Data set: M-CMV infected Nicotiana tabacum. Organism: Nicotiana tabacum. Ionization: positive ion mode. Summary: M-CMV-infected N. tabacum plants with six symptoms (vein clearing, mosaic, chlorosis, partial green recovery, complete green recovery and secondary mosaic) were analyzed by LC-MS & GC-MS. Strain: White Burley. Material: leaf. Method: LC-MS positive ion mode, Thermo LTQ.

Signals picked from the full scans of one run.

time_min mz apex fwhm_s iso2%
0.02 264.2 1.8e4 2 -
0.02 364.8 1.5e4 2 -
0.17 295.2 1.9e4 7 -
0.21 295.6 2.4e4 3 -
0.43 295.8 2.9e4 9 -
0.52 566.7 2.1e4 3 -
0.53 531.1 3.8e4 5 -
0.53 562.5 3.0e4 5 -
0.53 698.0 2.9e4 3 -
0.53 518.0 2.6e4 5 -
0.53 610.8 2.4e4 3 -
0.53 433.2 2.4e4 6 -
0.53 660.7 2.3e4 2 -
0.53 378.3 2.3e4 3 -
0.53 471.7 2.1e4 4 -
0.53 597.4 2.1e4 4 -
0.53 446.5 2.1e4 3 -
0.53 609.9 1.7e4 3 -
0.53 652.7 1.6e4 2 -
0.53 730.1 1.5e4 2 -
0.53 276.7 4.2e4 5 -
0.53 427.2 3.5e4 3 -
0.53 419.9 2.8e4 3 -
0.53 392.9 2.3e4 6 -
0.53 401.8 2.2e4 6 -
0.53 288.0 1.9e4 6 -
0.53 754.0 1.9e4 3 -
0.53 350.2 1.8e4 3 -
0.53 539.4 1.7e4 3 -
0.54 198.7 4.8e4 3 -
0.54 668.7 4.2e4 3 -
0.54 203.1 3.7e4 5 -
0.54 612.3 3.7e4 4 -
0.54 525.3 2.9e4 5 -
0.54 175.9 2.7e4 5 -
0.54 488.2 2.4e4 3 -
0.54 788.9 2.4e4 5 -
0.54 553.8 2.4e4 2 -
0.54 490.3 2.3e4 3 -
0.54 609.2 2.1e4 3 -
0.54 377.5 2.0e4 5 -
0.54 400.3 2.0e4 3 -
0.54 973.8 1.9e4 4 -
0.54 626.0 1.9e4 2 -
0.54 256.2 1.8e4 3 -
0.54 449.5 1.8e4 5 -
0.54 311.2 1.7e4 2 -
0.54 872.3 1.4e4 4 -
0.54 493.1 1.4e4 3 -
0.55 348.2 7.3e4 4 -
0.55 160.0 5.5e4 4 -
0.55 688.7 4.7e4 3 -
0.55 459.9 4.4e4 4 -
0.55 170.0 4.3e4 4 -
0.55 545.8 4.2e4 6 -
0.55 530.2 4.2e4 2 -
0.55 481.2 3.7e4 4 -
0.55 621.9 3.6e4 2 -
0.55 501.9 3.5e4 4 -
0.55 189.9 3.5e4 1 -
0.55 573.0 3.3e4 3 -
0.55 933.4 3.3e4 3 -
0.55 429.2 2.9e4 4 -
0.55 494.3 2.9e4 2 -
0.55 608.4 2.8e4 5 -
0.55 685.3 2.8e4 3 -
0.55 589.8 2.7e4 6 -
0.55 437.0 2.7e4 2 -
0.55 439.1 2.7e4 3 -
0.55 306.7 2.6e4 6 -
0.55 601.5 2.6e4 3 -
0.55 495.7 2.6e4 4 -
0.55 483.4 2.5e4 3 -
0.55 523.8 2.4e4 4 -
0.55 552.6 2.4e4 3 -
0.55 642.7 2.3e4 8 -
0.55 534.3 2.3e4 2 -
0.55 717.4 2.3e4 2 -
0.55 935.6 2.2e4 4 -
0.55 637.0 2.2e4 1 -
0.55 662.2 2.1e4 3 -
0.55 476.6 2.1e4 4 -
0.55 919.0 2.0e4 5 -
0.55 453.3 1.9e4 2 -
0.55 856.2 1.9e4 4 -
0.55 700.7 1.7e4 2 -
0.55 808.3 1.7e4 2 -
0.55 661.5 1.7e4 3 -
0.55 578.7 1.6e4 5 -
0.55 284.0 1.6e4 3 -
0.55 265.9 1.4e4 7 -
0.55 557.0 4.1e4 3 -
0.55 411.5 4.1e4 4 -
0.55 142.1 3.6e4 3 -
0.55 513.0 3.6e4 5 -
0.55 817.2 3.4e4 3 -
0.55 446.0 3.3e4 5 -
0.55 489.2 3.1e4 4 -
0.55 675.3 3.0e4 6 -
0.55 880.8 2.9e4 4 -
0.55 391.4 2.7e4 4 -
0.55 501.0 2.7e4 4 -
0.55 849.2 2.4e4 3 -
0.55 773.8 2.3e4 3 -
0.55 266.7 2.2e4 4 -
0.55 360.9 2.2e4 7 -
0.55 583.8 2.2e4 5 -
0.55 745.3 2.1e4 4 -
0.55 550.2 2.1e4 5 -
0.55 769.1 2.0e4 4 -
0.55 804.4 1.9e4 3 -
0.55 877.6 1.7e4 4 -
0.55 635.7 1.7e4 2 -
0.55 397.7 1.6e4 4 -
0.55 780.2 1.6e4 2 -
0.55 617.8 1.4e4 3 -
0.56 264.0 6.8e4 3 -
0.56 216.9 6.1e4 6 -
0.56 362.6 5.6e4 4 -
0.56 573.2 5.2e4 6 -
0.56 502.7 5.1e4 4 -
0.56 445.2 5.0e4 5 -
0.56 346.9 4.8e4 3 -
0.56 404.1 4.2e4 2 -
0.56 418.0 4.1e4 4 -
0.56 416.1 4.0e4 3 -
0.56 659.1 3.9e4 3 -
0.56 161.1 3.7e4 4 -
0.56 390.8 3.6e4 5 -
0.56 437.5 3.6e4 2 -
0.56 536.1 3.4e4 4 -
0.56 673.9 3.4e4 4 -
0.56 559.1 3.3e4 5 -
0.56 419.0 3.3e4 6 -
0.56 468.8 3.2e4 3 -
0.56 777.1 3.0e4 2 -
0.56 226.6 3.0e4 3 -
0.56 598.7 3.0e4 3 -
0.56 827.5 3.0e4 2 -
0.56 231.0 2.9e4 6 -
0.56 596.1 2.8e4 4 -
0.56 551.9 2.8e4 4 -
0.56 188.0 2.8e4 6 -
0.56 496.4 2.8e4 4 -
0.56 490.9 2.8e4 4 -
0.56 290.7 2.7e4 4 -
0.56 361.5 2.7e4 4 -
0.56 731.5 2.7e4 3 -
0.56 645.0 2.6e4 4 -
0.56 410.8 2.6e4 3 -
0.56 538.3 2.6e4 5 -
0.56 705.1 2.6e4 3 -
0.56 515.0 2.6e4 5 -
0.56 639.5 2.5e4 4 -
0.56 554.9 2.4e4 3 -
0.56 681.8 2.4e4 4 -
0.56 360.5 2.3e4 6 -
0.56 733.8 2.2e4 7 -
0.56 638.3 2.2e4 3 -
0.56 568.7 2.1e4 4 -
0.56 805.2 2.1e4 3 -
0.56 953.0 2.1e4 3 -
0.56 368.1 2.1e4 8 -
0.56 522.4 1.9e4 4 -
0.56 458.0 1.9e4 5 -
0.56 754.5 1.8e4 4 -
0.56 853.0 1.8e4 3 -
0.56 860.7 1.8e4 5 -
0.56 816.6 1.8e4 6 -
0.56 810.2 1.7e4 3 -
0.56 885.8 1.7e4 4 -
0.56 628.5 1.6e4 3 -
0.56 215.2 1.6e4 5 -
0.56 268.1 1.6e4 6 -
0.56 626.9 1.6e4 5 -
0.56 332.2 1.6e4 2 -
0.56 332.9 1.6e4 5 -
0.56 584.8 1.6e4 8 -
0.56 508.2 1.5e4 4 -
0.56 841.4 1.4e4 5 -
0.57 183.0 7.0e4 5 -
0.57 192.8 7.0e4 5 -
0.57 178.0 6.3e4 6 -
0.57 177.0 5.9e4 5 -
0.57 347.2 5.0e4 4 -
0.57 444.1 4.7e4 4 -
0.57 640.3 4.3e4 1 -
0.57 278.0 4.0e4 6 -
0.57 676.8 3.8e4 2 -
0.57 425.0 3.5e4 2 -
0.57 208.1 3.5e4 9 -
0.57 380.4 3.4e4 6 -
0.57 703.0 3.3e4 7 -
0.57 818.5 3.3e4 3 -
0.57 466.6 3.2e4 3 -
0.57 476.0 3.1e4 4 -
0.57 400.8 3.1e4 3 -
0.57 129.2 2.9e4 5 -
0.57 577.0 2.6e4 3 -
0.57 855.5 2.6e4 4 -
